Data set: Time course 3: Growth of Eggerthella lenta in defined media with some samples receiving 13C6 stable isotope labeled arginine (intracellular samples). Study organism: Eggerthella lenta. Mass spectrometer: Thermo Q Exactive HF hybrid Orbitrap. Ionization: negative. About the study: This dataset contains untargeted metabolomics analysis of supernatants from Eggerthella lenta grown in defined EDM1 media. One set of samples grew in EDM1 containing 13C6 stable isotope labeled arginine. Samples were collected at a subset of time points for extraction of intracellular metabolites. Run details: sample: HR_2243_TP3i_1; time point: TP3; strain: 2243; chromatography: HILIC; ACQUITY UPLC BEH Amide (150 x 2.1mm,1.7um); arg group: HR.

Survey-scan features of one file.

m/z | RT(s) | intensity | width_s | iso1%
91.0195 | 108 | 5.0e4 | 12 | -
185.0279 | 108 | 3.8e4 | 6 | -
112.9875 | 108 | 3.5e4 | 5 | -
172.8679 | 108 | 3.4e4 | 34 | -
212.1312 | 108 | 3.0e4 | 26 | -
231.9960 | 108 | 2.9e4 | 15 | -
146.9709 | 108 | 2.8e4 | 9 | -
128.8781 | 108 | 2.0e4 | 29 | -
155.8971 | 108 | 1.7e4 | 28 | -
98.9393 | 108 | 1.4e4 | 7 | -
165.0013 | 108 | 1.4e4 | 16 | -
96.9602 | 109 | 8.5e4 | 171 | -
317.8305 | 109 | 3.7e4 | 37 | -
190.9189 | 109 | 2.3e4 | 28 | -
376.8128 | 109 | 1.8e4 | 37 | -
129.0106 | 110 | 1.7e4 | 5 | -
92.9200 | 110 | 1.4e4 | 31 | -
136.9098 | 110 | 5.5e4 | 39 | -
90.9887 | 110 | 4.5e4 | 9 | -
91.0204 | 110 | 3.7e4 | 8 | -
212.0209 | 110 | 2.5e4 | 13 | -
214.8243 | 110 | 1.7e4 | 27 | -
146.9453 | 110 | 1.5e4 | 7 | -
403.8318 | 110 | 1.4e4 | 26 | -
90.9336 | 111 | 1.0e5 | 3 | -
146.9073 | 111 | 2.4e4 | 7 | -
164.0354 | 111 | 1.9e4 | 9 | -
175.0976 | 111 | 1.4e4 | 10 | -
136.0994 | 112 | 1.5e4 | 66 | -
199.0072 | 113 | 6.5e4 | 12 | -
147.0452 | 113 | 2.5e4 | 9 | -
100.9461 | 113 | 1.9e4 | 26 | -
166.0591 | 113 | 1.4e5 | 11 | 10
98.9492 | 113 | 5.8e4 | 37 | -
185.0821 | 113 | 3.1e4 | 5 | -
207.0124 | 113 | 1.8e4 | 8 | -
258.1713 | 113 | 1.5e4 | 7 | -
113.0245 | 114 | 4.0e4 | 7 | -
190.9206 | 115 | 1.4e4 | 6 | -
117.0558 | 116 | 1.7e5 | 13 | -
211.0283 | 116 | 5.2e4 | 8 | -
246.1336 | 116 | 3.7e4 | 10 | -
118.0591 | 116 | 3.5e4 | 10 | -
264.9807 | 116 | 2.1e4 | 10 | -
161.0456 | 116 | 2.3e4 | 6 | -
354.0319 | 116 | 1.6e4 | 29 | -
290.1435 | 116 | 1.5e4 | 9 | -
321.9038 | 116 | 1.4e4 | 22 | -
221.8425 | 117 | 4.2e4 | 41 | -
407.0586 | 117 | 2.3e4 | 10 | -
370.0108 | 117 | 1.9e4 | 5 | -
380.0396 | 117 | 1.6e4 | 8 | -
215.0927 | 117 | 1.5e4 | 10 | -
189.9404 | 117 | 1.5e4 | 39 | -
390.0684 | 118 | 7.5e4 | 10 | 16
217.1082 | 118 | 3.8e4 | 6 | -
312.1254 | 118 | 2.4e4 | 7 | -
397.0296 | 118 | 2.0e4 | 15 | -
105.9895 | 118 | 2.1e5 | 5 | -
91.0194 | 118 | 5.3e4 | 10 | -
315.8335 | 118 | 5.1e4 | 37 | -
335.8914 | 118 | 2.9e4 | 25 | -
131.0350 | 118 | 2.5e4 | 11 | -
192.9328 | 118 | 2.1e4 | 8 | -
112.9904 | 118 | 1.8e4 | 7 | -
194.0824 | 118 | 1.5e4 | 18 | -
431.0720 | 118 | 1.4e4 | 7 | -
207.0511 | 118 | 1.4e4 | 35 | -
263.8896 | 119 | 2.7e4 | 18 | -
112.9716 | 119 | 2.1e4 | 6 | -
103.9201 | 121 | 5.0e4 | 10 | -
116.0717 | 122 | 1.3e5 | 19 | -
201.0770 | 122 | 2.9e4 | 5 | -
146.9059 | 122 | 2.8e4 | 32 | -
102.9336 | 122 | 2.0e4 | 13 | -
356.8293 | 122 | 1.9e4 | 37 | -
230.1221 | 122 | 1.2e5 | 16 | 20
214.8227 | 122 | 6.5e4 | 11 | -
213.8836 | 122 | 5.5e4 | 19 | -
216.8835 | 122 | 4.9e4 | 8 | -
188.8948 | 122 | 3.8e4 | 12 | -
217.8780 | 122 | 3.4e4 | 13 | -
424.0488 | 122 | 3.2e4 | 5 | -
372.8398 | 122 | 2.6e4 | 11 | -
104.9282 | 122 | 2.2e4 | 16 | -
216.8186 | 122 | 2.1e4 | 10 | -
163.9083 | 122 | 1.6e4 | 16 | -
110.0248 | 122 | 1.4e4 | 6 | -
241.9180 | 123 | 4.3e4 | 5 | -
196.9068 | 123 | 3.8e4 | 6 | -
246.8644 | 123 | 3.0e4 | 11 | -
240.8428 | 123 | 1.6e4 | 7 | -
228.9046 | 123 | 6.5e4 | 12 | -
209.9189 | 123 | 6.3e4 | 10 | -
251.8462 | 123 | 6.2e4 | 7 | -
246.9276 | 123 | 3.0e4 | 11 | -
233.8785 | 123 | 1.7e4 | 6 | -
214.0810 | 123 | 1.4e4 | 36 | -
241.8880 | 124 | 1.1e5 | 10 | -
134.8947 | 124 | 2.9e4 | 11 | -
184.9149 | 124 | 2.5e4 | 12 | -
248.8941 | 124 | 2.4e4 | 7 | -
124.9840 | 124 | 2.0e4 | 11 | -
194.9057 | 124 | 1.7e4 | 16 | -
198.9044 | 124 | 1.4e4 | 6 | -
193.9108 | 125 | 1.1e5 | 7 | -
383.8477 | 125 | 6.0e4 | 9 | -
265.9122 | 125 | 5.4e4 | 7 | -
90.9886 | 125 | 4.3e4 | 5 | -
303.8870 | 125 | 2.8e4 | 5 | -
135.9187 | 125 | 1.9e4 | 8 | -
98.9393 | 125 | 1.7e4 | 34 | -
147.9178 | 125 | 1.4e4 | 7 | -
193.9269 | 125 | 1.4e4 | 30 | -
60.4761 | 126 | 1.7e5 | 7 | -
336.8793 | 126 | 1.4e5 | 5 | 10
276.8680 | 126 | 8.1e4 | 6 | -
182.9195 | 126 | 6.0e4 | 11 | -
214.9397 | 126 | 5.8e4 | 13 | -
311.8575 | 126 | 5.6e4 | 7 | -
286.8969 | 126 | 4.8e4 | 6 | -
273.8839 | 126 | 4.5e4 | 7 | -
62.9854 | 126 | 4.0e4 | 6 | -
316.9096 | 126 | 3.7e4 | 14 | -
379.8660 | 126 | 3.6e4 | 7 | -
237.8865 | 126 | 3.4e4 | 5 | -
165.0406 | 126 | 3.0e4 | 5 | -
101.0245 | 126 | 2.8e4 | 14 | -
245.9676 | 126 | 2.8e4 | 6 | -
278.8650 | 126 | 2.8e4 | 5 | -
211.9148 | 126 | 2.8e4 | 11 | -
186.9058 | 126 | 2.5e4 | 12 | -
197.9108 | 126 | 2.5e4 | 6 | -
206.9219 | 126 | 2.5e4 | 9 | -
216.9371 | 126 | 2.4e4 | 6 | -
61.4742 | 126 | 2.1e4 | 7 | -
113.0083 | 126 | 2.1e4 | 6 | -
183.8981 | 126 | 2.0e4 | 29 | -
61.4751 | 126 | 2.0e4 | 7 | -
165.9090 | 126 | 1.9e4 | 8 | -
260.8975 | 126 | 1.9e4 | 5 | -
250.9201 | 126 | 1.8e4 | 14 | -
220.9270 | 126 | 1.7e4 | 11 | -
358.8267 | 126 | 1.7e4 | 11 | -
370.8526 | 126 | 1.5e4 | 12 | -
244.8970 | 126 | 2.1e5 | 7 | -
60.4751 | 126 | 1.8e5 | 7 | -
149.9129 | 126 | 1.5e5 | 7 | -
163.9289 | 126 | 1.3e5 | 11 | -
309.8603 | 126 | 1.3e5 | 7 | -
249.8490 | 126 | 9.7e4 | 7 | -
161.9137 | 126 | 7.9e4 | 7 | -
222.8301 | 126 | 7.4e4 | 8 | -
249.8921 | 126 | 7.3e4 | 7 | -
162.9400 | 126 | 5.6e4 | 7 | -
259.8777 | 126 | 5.3e4 | 5 | -
269.9069 | 126 | 5.3e4 | 7 | -
60.9752 | 126 | 5.3e4 | 7 | -
129.9758 | 126 | 5.1e4 | 8 | -
341.8364 | 126 | 5.0e4 | 10 | -
204.9322 | 126 | 4.6e4 | 17 | -
60.9762 | 126 | 4.5e4 | 7 | -
163.9137 | 126 | 3.8e4 | 9 | -
385.8480 | 126 | 3.7e4 | 8 | -
231.9429 | 126 | 3.5e4 | 6 | -
319.8891 | 126 | 3.4e4 | 7 | -
245.8251 | 126 | 2.7e4 | 6 | -
261.8749 | 126 | 2.1e4 | 6 | -
333.9000 | 126 | 1.9e4 | 7 | -
255.9897 | 126 | 1.8e4 | 3 | -
223.9120 | 126 | 1.8e4 | 10 | -
157.0506 | 126 | 1.7e4 | 26 | -
207.0512 | 126 | 1.7e4 | 50 | -
199.9019 | 126 | 1.7e4 | 5 | -
426.0492 | 126 | 1.6e4 | 8 | -
355.8209 | 126 | 1.4e4 | 12 | -
226.9092 | 127 | 1.6e5 | 12 | -
170.8842 | 127 | 1.5e5 | 12 | -
252.9164 | 127 | 8.4e4 | 9 | -
282.8412 | 127 | 8.3e4 | 13 | -
284.8383 | 127 | 6.0e4 | 12 | -
180.9191 | 127 | 5.4e4 | 12 | -
249.9220 | 127 | 4.8e4 | 11 | -
222.9136 | 127 | 3.9e4 | 11 | -
324.8463 | 127 | 3.6e4 | 11 | -
204.0667 | 127 | 3.4e4 | 10 | -
197.9064 | 127 | 3.0e4 | 8 | -
368.8579 | 127 | 2.9e4 | 14 | -
234.8560 | 127 | 2.7e4 | 10 | -
315.9306 | 127 | 2.6e4 | 6 | -
212.0182 | 127 | 2.6e4 | 74 | -
245.9633 | 127 | 2.1e4 | 7 | -
223.8724 | 127 | 2.0e4 | 7 | -
114.0197 | 127 | 2.0e4 | 4 | -
367.8581 | 127 | 1.9e4 | 22 | -
216.9339 | 127 | 1.8e4 | 10 | -
180.0338 | 127 | 1.8e4 | 14 | -
365.8494 | 127 | 1.8e4 | 15 | -
165.9294 | 127 | 1.6e4 | 10 | -
211.9215 | 127 | 1.6e4 | 8 | -
292.8965 | 128 | 1.6e5 | 11 | -
122.8941 | 128 | 1.4e5 | 12 | -
186.8977 | 128 | 1.2e5 | 16 | -
61.9907 | 128 | 4.8e4 | 6 | -
370.8395 | 128 | 4.4e4 | 9 | -
232.8591 | 128 | 3.7e4 | 9 | -
166.8918 | 128 | 3.3e4 | 11 | -
205.9234 | 128 | 3.0e4 | 11 | -
263.9198 | 128 | 2.6e4 | 11 | -
288.9124 | 128 | 2.3e4 | 10 | -
355.8506 | 128 | 2.3e4 | 16 | -
233.1547 | 128 | 2.2e4 | 18 | -
221.8747 | 128 | 2.2e4 | 9 | -
226.8243 | 128 | 2.2e4 | 10 | -
296.8920 | 128 | 1.9e4 | 4 | -
343.8373 | 128 | 1.9e4 | 8 | -
95.0252 | 128 | 1.9e4 | 6 | -
126.0309 | 128 | 1.8e4 | 17 | -
128.0717 | 128 | 1.7e4 | 28 | -
161.9336 | 128 | 1.5e4 | 9 | -
91.9213 | 128 | 1.4e4 | 59 | -
124.8912 | 128 | 4.0e4 | 13 | -
218.8764 | 128 | 3.7e4 | 21 | -
294.8967 | 128 | 3.5e4 | 12 | -
212.1301 | 128 | 2.5e4 | 23 | -
191.0006 | 128 | 2.0e4 | 53 | -
302.8988 | 128 | 1.9e4 | 7 | -
178.9161 | 128 | 1.9e4 | 11 | -
356.8291 | 128 | 1.7e4 | 13 | -
292.8702 | 129 | 2.4e4 | 21 | -
196.9219 | 129 | 1.7e4 | 31 | -
353.8494 | 130 | 2.8e4 | 16 | -
219.9301 | 130 | 1.6e4 | 7 | -
267.8747 | 130 | 2.1e4 | 15 | -
403.8317 | 130 | 1.7e4 | 13 | -
91.0202 | 131 | 5.4e4 | 19 | -
190.9179 | 131 | 1.7e4 | 9 | -
89.0245 | 133 | 1.7e5 | 16 | -
216.1065 | 133 | 2.9e4 | 17 | -
265.8775 | 134 | 5.8e4 | 38 | -
90.9881 | 134 | 5.0e4 | 4 | -
91.0069 | 134 | 2.5e4 | 13 | -
91.0085 | 134 | 1.7e4 | 10 | -
350.8684 | 134 | 1.6e4 | 60 | -
290.8540 | 134 | 1.6e4 | 29 | -
188.9495 | 135 | 1.4e4 | 7 | -
191.8552 | 136 | 1.4e5 | 39 | -
197.8899 | 136 | 1.2e5 | 40 | -
185.8658 | 136 | 8.7e4 | 39 | -
219.8456 | 136 | 5.9e4 | 35 | -
199.8869 | 136 | 5.1e4 | 29 | -
153.9000 | 136 | 3.7e4 | 36 | -
229.8744 | 136 | 3.2e4 | 24 | -
236.9297 | 136 | 2.9e4 | 107 | -
343.0221 | 136 | 2.6e4 | 5 | -
354.0317 | 136 | 1.7e4 | 15 | -
158.0460 | 136 | 1.4e4 | 15 | -
316.9426 | 136 | 1.4e4 | 5 | -
339.8385 | 137 | 5.1e4 | 50 | -
186.9341 | 137 | 2.6e4 | 30 | -
231.9944 | 137 | 2.2e4 | 23 | -
192.9328 | 137 | 2.1e4 | 17 | -
277.8769 | 137 | 1.4e4 | 27 | -
340.8549 | 137 | 1.6e4 | 17 | -
130.0510 | 138 | 1.2e5 | 26 | -
100.9535 | 138 | 2.4e4 | 22 | -
190.9392 | 138 | 1.7e4 | 11 | -
138.0197 | 138 | 1.6e4 | 44 | -
188.8878 | 138 | 1.5e4 | 21 | -
214.0811 | 138 | 1.5e4 | 30 | -
270.9429 | 138 | 1.5e4 | 22 | -
188.8617 | 139 | 3.6e4 | 38 | -
231.8661 | 139 | 2.1e4 | 45 | -
326.8304 | 139 | 1.5e4 | 29 | -
334.8639 | 139 | 1.5e4 | 21 | -
112.9808 | 139 | 1.4e4 | 9 | -
259.8164 | 139 | 5.9e4 | 32 | -
100.9461 | 139 | 2.0e4 | 115 | -
174.9564 | 139 | 1.8e4 | 7 | -
298.9431 | 139 | 1.7e4 | 28 | -
187.8888 | 139 | 1.6e4 | 31 | -
253.8270 | 139 | 1.4e4 | 23 | -
136.8632 | 140 | 1.3e5 | 43 | -
227.8947 | 140 | 1.9e4 | 35 | -
157.9313 | 140 | 1.6e4 | 24 | -
169.0177 | 141 | 1.5e5 | 7 | -
128.8781 | 141 | 2.4e4 | 25 | -
190.8885 | 141 | 2.3e4 | 19 | -
260.9464 | 141 | 2.3e4 | 5 | -
203.0928 | 141 | 2.1e4 | 13 | -
138.9069 | 141 | 1.8e4 | 39 | -
452.8635 | 141 | 1.8e4 | 5 | -
179.0075 | 141 | 1.7e4 | 5 | -
210.9164 | 141 | 1.5e4 | 7 | -
102.9336 | 141 | 1.5e4 | 9 | -
258.9508 | 142 | 5.3e4 | 6 | -
190.9754 | 142 | 3.1e4 | 24 | -
208.9187 | 142 | 2.9e4 | 7 | -
82.9542 | 142 | 2.8e4 | 7 | -
174.0157 | 142 | 2.6e4 | 6 | -
112.9812 | 142 | 1.9e4 | 10 | -
92.9200 | 142 | 1.7e4 | 9 | -
351.8679 | 142 | 1.7e4 | 40 | -
212.9454 | 142 | 1.7e4 | 5 | -
408.8239 | 142 | 1.6e4 | 25 | -
251.9482 | 142 | 1.6e4 | 6 | -
271.9215 | 142 | 1.5e4 | 12 | -
269.8454 | 142 | 1.4e4 | 14 | -
74.0248 | 142 | 1.4e4 | 27 | -
112.0171 | 142 | 9.0e4 | 5 | -
297.9536 | 142 | 7.6e4 | 6 | -
349.8675 | 142 | 7.5e4 | 53 | -
256.9503 | 142 | 7.1e4 | 5 | -
258.9160 | 142 | 5.7e4 | 96 | -
225.8975 | 142 | 5.2e4 | 28 | -
136.9098 | 142 | 5.0e4 | 95 | -
174.9263 | 142 | 2.1e4 | 9 | -
183.0333 | 142 | 2.0e4 | 12 | -
146.9967 | 142 | 2.0e4 | 4 | -
225.0130 | 142 | 1.7e4 | 4 | -
255.0909 | 142 | 1.5e4 | 10 | -
364.8738 | 142 | 1.4e4 | 26 | -
324.9380 | 142 | 1.4e4 | 5 | -
179.1246 | 142 | 1.4e4 | 28 | -
100.9337 | 143 | 2.0e5 | 29 | -
68.0142 | 143 | 4.2e4 | 230 | -
172.8679 | 143 | 4.1e4 | 33 | -
112.9878 | 143 | 3.9e4 | 12 | -
112.9634 | 143 | 3.8e4 | 30 | -
182.8966 | 143 | 3.7e4 | 26 | -
126.8810 | 143 | 3.5e4 | 31 | -
129.9364 | 143 | 3.0e4 | 12 | -
185.9476 | 143 | 2.3e4 | 24 | -
146.9725 | 143 | 2.0e4 | 33 | -
189.9403 | 143 | 1.4e4 | 18 | -
335.8622 | 143 | 1.4e4 | 21 | -
173.9263 | 144 | 1.4e5 | 125 | -
285.9088 | 144 | 4.7e4 | 41 | -
231.8706 | 144 | 2.0e4 | 18 | -
119.0252 | 144 | 1.4e4 | 4 | -
248.8874 | 144 | 1.5e4 | 24 | -
140.9862 | 145 | 5.9e4 | 63 | -
202.0909 | 145 | 4.3e4 | 16 | -
188.0752 | 145 | 3.5e4 | 15 | -
299.8664 | 145 | 1.9e4 | 31 | -
255.8224 | 146 | 1.7e5 | 35 | -
143.8651 | 146 | 7.5e4 | 39 | -
206.0823 | 146 | 3.9e4 | 7 | 19
274.9862 | 146 | 3.0e4 | 10 | -
388.8419 | 146 | 2.7e4 | 18 | -
340.8365 | 146 | 2.5e4 | 77 | -
146.9415 | 146 | 1.7e4 | 21 | -
281.9488 | 146 | 1.6e4 | 21 | -
128.0176 | 147 | 3.8e4 | 8 | -
261.8926 | 147 | 3.7e4 | 31 | -
325.8623 | 147 | 3.0e4 | 19 | -
187.0613 | 147 | 2.0e4 | 4 | -
498.7846 | 147 | 1.5e4 | 27 | -
258.8191 | 147 | 1.5e4 | 34 | -
90.9876 | 149 | 5.4e4 | 15 | -
317.8305 | 149 | 4.1e4 | 33 | -
297.8694 | 149 | 1.8e4 | 27 | -
177.9032 | 149 | 1.6e4 | 19 | -
126.9360 | 150 | 4.3e4 | 10 | -
124.9550 | 150 | 3.9e4 | 42 | -
128.9330 | 150 | 2.8e4 | 10 | -
257.8194 | 151 | 1.8e5 | 32 | -
116.0717 | 151 | 1.1e5 | 20 | -
149.0278 | 151 | 9.4e4 | 26 | -
315.8336 | 151 | 5.8e4 | 28 | 16
267.8482 | 151 | 5.5e4 | 32 | -
190.9791 | 151 | 2.7e4 | 25 | -
91.0002 | 151 | 2.1e4 | 5 | -
118.0299 | 151 | 1.9e4 | 22 | -
190.9182 | 151 | 1.8e4 | 15 | -
214.9394 | 151 | 1.7e4 | 10 | -
187.9072 | 151 | 1.7e4 | 30 | -
231.8708 | 151 | 1.6e4 | 14 | -
300.9199 | 151 | 1.5e4 | 12 | -
117.0212 | 151 | 1.4e4 | 11 | -
327.8594 | 151 | 1.4e4 | 22 | -
256.8223 | 152 | 1.7e4 | 7 | -
140.9861 | 153 | 5.1e4 | 5 | -
214.8214 | 153 | 1.4e4 | 19 | -
141.8681 | 153 | 1.2e5 | 42 | -
180.8997 | 153 | 1.0e5 | 95 | -
135.0106 | 153 | 6.4e4 | 5 | -
253.0931 | 153 | 6.2e4 | 6 | -
386.8416 | 153 | 5.4e4 | 38 | -
240.9110 | 153 | 5.2e4 | 103 | -
103.0401 | 153 | 4.4e4 | 23 | -
221.8425 | 153 | 3.9e4 | 37 | -
376.8128 | 153 | 2.2e4 | 24 | -
150.0311 | 153 | 2.1e4 | 22 | -
146.9073 | 153 | 1.9e4 | 11 | -
187.8158 | 153 | 1.6e4 | 8 | -
390.8384 | 153 | 1.6e4 | 17 | -
269.8453 | 153 | 1.4e4 | 11 | -
356.0797 | 154 | 2.2e4 | 6 | -
321.2108 | 154 | 1.6e4 | 11 | -
